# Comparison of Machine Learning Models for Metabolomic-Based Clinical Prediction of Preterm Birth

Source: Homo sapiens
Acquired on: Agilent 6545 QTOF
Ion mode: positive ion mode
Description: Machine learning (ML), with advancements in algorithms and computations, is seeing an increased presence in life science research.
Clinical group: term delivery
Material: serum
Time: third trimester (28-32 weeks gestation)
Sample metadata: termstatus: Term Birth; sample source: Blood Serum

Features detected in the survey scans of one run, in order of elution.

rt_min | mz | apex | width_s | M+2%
7.47 | 281.135 | 3.1e3 | 4 | -
7.47 | 175.079 | 1.2e3 | 8 | -
7.48 | 289.140 | 2.5e3 | 3 | -
7.48 | 293.172 | 2.5e3 | 8 | -
7.48 | 369.224 | 1.6e3 | 3 | -
7.48 | 290.268 | 1.4e3 | 3 | -
7.48 | 385.182 | 7.6e2 | 7 | -
7.48 | 313.198 | 3.5e3 | 5 | -
7.49 | 261.145 | 1.2e3 | 9 | -
7.49 | 259.128 | 1.1e3 | 5 | -
7.49 | 282.113 | 8.8e2 | 4 | -
7.49 | 279.193 | 6.4e2 | 8 | -
7.49 | 315.177 | 1.1e3 | 5 | -
7.50 | 293.136 | 3.0e3 | 4 | -
7.50 | 359.203 | 1.1e3 | 6 | -
7.50 | 233.151 | 5.9e2 | 4 | -
7.50 | 151.148 | 5.9e2 | 6 | -
7.51 | 249.146 | 2.2e3 | 6 | -
7.51 | 311.146 | 1.3e3 | 6 | -
7.51 | 223.169 | 1.1e3 | 5 | -
7.51 | 307.151 | 1.0e3 | 17 | -
7.52 | 283.151 | 3.9e3 | 4 | -
7.52 | 247.130 | 1.8e3 | 6 | -
7.52 | 217.120 | 1.4e3 | 3 | -
7.52 | 403.229 | 9.9e2 | 7 | -
7.52 | 205.120 | 7.9e2 | 7 | -
7.53 | 211.131 | 3.1e3 | 4 | -
7.53 | 123.081 | 6.1e2 | 7 | -
7.53 | 295.188 | 1.8e3 | 5 | -
7.54 | 429.275 | 5.9e2 | 10 | -
7.54 | 337.161 | 9.5e2 | 5 | -
7.54 | 525.841 | 9.0e2 | 10 | -
7.55 | 393.762 | 5.6e2 | 10 | -
7.56 | 769.490 | 9.4e2 | 10 | -
7.56 | 482.316 | 5.7e2 | 9 | -
7.56 | 295.151 | 1.7e3 | 5 | -
7.56 | 437.788 | 1.1e3 | 11 | -
7.56 | 506.807 | 9.9e2 | 10 | -
7.56 | 528.820 | 9.2e2 | 8 | -
7.57 | 462.279 | 2.5e3 | 10 | -
7.57 | 484.292 | 2.2e3 | 10 | -
7.57 | 84.959 | 1.4e3 | 118 | -
7.57 | 418.755 | 1.2e3 | 10 | -
7.57 | 219.136 | 1.0e3 | 19 | -
7.57 | 594.358 | 8.0e2 | 10 | -
7.57 | 548.353 | 5.8e2 | 6 | -
7.57 | 451.288 | 5.8e2 | 10 | -
7.57 | 440.266 | 2.9e3 | 9 | -
7.57 | 396.240 | 2.1e3 | 10 | -
7.57 | 681.438 | 1.6e3 | 10 | -
7.57 | 725.464 | 1.4e3 | 10 | -
7.57 | 374.227 | 1.2e3 | 11 | -
7.57 | 481.814 | 1.2e3 | 9 | -
7.57 | 393.187 | 7.9e2 | 4 | -
7.57 | 367.210 | 6.9e2 | 4 | -
7.57 | 184.170 | 6.6e2 | 4 | -
7.57 | 504.329 | 5.7e2 | 11 | -
7.58 | 259.094 | 3.2e3 | 4 | -
7.58 | 528.318 | 1.9e3 | 10 | -
7.58 | 118.086 | 1.5e3 | 244 | -
7.58 | 550.332 | 1.3e3 | 11 | -
7.58 | 572.344 | 1.1e3 | 10 | -
7.58 | 415.775 | 9.1e2 | 11 | -
7.58 | 569.866 | 5.8e2 | 8 | -
7.58 | 329.156 | 5.6e2 | 6 | -
7.58 | 506.305 | 1.9e3 | 10 | -
7.58 | 447.256 | 8.7e2 | 17 | -
7.58 | 469.240 | 6.3e2 | 4 | -
7.59 | 459.802 | 1.1e3 | 10 | -
7.59 | 593.385 | 1.1e3 | 10 | -
7.59 | 503.828 | 1.0e3 | 9 | -
7.59 | 547.853 | 6.9e2 | 9 | -
7.59 | 616.370 | 6.1e2 | 8 | -
7.59 | 158.154 | 3.8e3 | 3 | -
7.59 | 418.253 | 2.8e3 | 10 | -
7.60 | 302.214 | 1.6e3 | 3 | -
7.60 | 637.411 | 1.3e3 | 10 | -
7.60 | 396.742 | 8.7e2 | 10 | -
7.60 | 405.250 | 6.9e2 | 2 | -
7.60 | 813.516 | 5.9e2 | 11 | -
7.60 | 136.060 | 5.7e2 | 3 | -
7.61 | 239.126 | 1.2e3 | 5 | -
7.62 | 239.162 | 7.9e2 | 4 | -
7.62 | 301.141 | 7.8e2 | 4 | -
7.62 | 397.183 | 7.6e2 | 4 | -
7.64 | 491.282 | 6.5e2 | 17 | -
7.64 | 177.007 | 5.6e2 | 27 | -
7.64 | 221.152 | 5.6e2 | 11 | -
7.65 | 506.336 | 1.8e3 | 7 | -
7.66 | 225.128 | 9.9e2 | 6 | -
7.66 | 249.109 | 8.2e2 | 4 | -
7.67 | 122.964 | 1.1e3 | 81 | -
7.67 | 500.378 | 1.0e3 | 7 | -
7.67 | 221.115 | 9.8e2 | 5 | -
7.67 | 549.357 | 9.1e2 | 8 | -
7.67 | 469.269 | 6.8e2 | 11 | -
7.68 | 277.141 | 4.3e3 | 4 | -
7.68 | 535.308 | 5.6e2 | 12 | -
7.69 | 252.183 | 5.9e2 | 9 | -
7.69 | 203.104 | 1.8e3 | 4 | -
